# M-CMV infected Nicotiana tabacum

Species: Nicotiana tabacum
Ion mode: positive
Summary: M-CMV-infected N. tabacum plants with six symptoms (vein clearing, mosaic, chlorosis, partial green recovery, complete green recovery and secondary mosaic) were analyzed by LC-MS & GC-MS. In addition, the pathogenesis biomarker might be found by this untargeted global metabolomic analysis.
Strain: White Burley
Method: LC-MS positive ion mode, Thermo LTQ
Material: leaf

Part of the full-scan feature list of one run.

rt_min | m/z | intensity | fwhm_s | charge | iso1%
4.43 | 482.9 | 2.3e4 | 3 | - | -
4.43 | 114.1 | 2.2e4 | 70 | - | -
4.43 | 296.1 | 2.1e4 | 5 | - | -
4.43 | 107.0 | 1.6e4 | 27 | - | -
4.43 | 387.5 | 1.4e4 | 2 | - | -
4.43 | 367.4 | 1.2e4 | 3 | - | -
4.43 | 505.4 | 1.2e4 | 5 | - | -
4.44 | 985.2 | 1.2e4 | 4 | 1 | 40
4.44 | 972.2 | 1.4e4 | 2 | - | -
4.44 | 587.6 | 1.2e4 | 3 | 1 | 58
4.45 | 278.5 | 5.0e4 | 6 | - | -
4.45 | 829.6 | 2.4e4 | 3 | - | -
4.45 | 967.3 | 2.4e4 | 4 | - | -
4.45 | 483.7 | 1.2e4 | 2 | - | -
4.45 | 989.6 | 1.2e4 | 3 | - | -
4.46 | 799.5 | 1.8e4 | 4 | - | -
4.46 | 967.8 | 1.1e4 | 7 | - | -
4.47 | 374.2 | 3.4e4 | 3 | - | -
4.47 | 329.3 | 1.6e4 | 4 | - | -
4.47 | 379.3 | 1.4e4 | 2 | - | -
4.47 | 373.4 | 1.3e4 | 5 | - | -
4.47 | 581.5 | 1.3e4 | 6 | - | -
4.47 | 433.4 | 3.7e4 | 2 | 1 | 27
4.47 | 411.2 | 2.6e4 | 2 | 1 | 31
4.47 | 346.2 | 2.3e4 | 2 | - | -
4.47 | 347.2 | 1.9e4 | 2 | - | -
4.47 | 407.4 | 1.4e4 | 3 | 1 | 43
4.47 | 351.4 | 1.3e4 | 6 | - | -
4.47 | 428.2 | 1.2e4 | 2 | - | -
4.47 | 345.4 | 1.2e4 | 6 | - | -
4.47 | 427.4 | 1.1e4 | 7 | - | -
4.48 | 954.4 | 2.4e4 | 3 | 1 | 81
4.48 | 365.4 | 1.5e4 | 5 | - | -
4.48 | 579.3 | 1.1e4 | 2 | - | -
4.49 | 328.3 | 1.4e4 | 3 | - | -
4.49 | 530.6 | 1.3e4 | 3 | 1 | 42
4.50 | 598.3 | 2.6e4 | 2 | - | -
4.50 | 638.6 | 2.5e4 | 3 | - | -
4.50 | 637.4 | 1.9e4 | 3 | - | -
4.50 | 465.4 | 1.5e4 | 2 | - | -
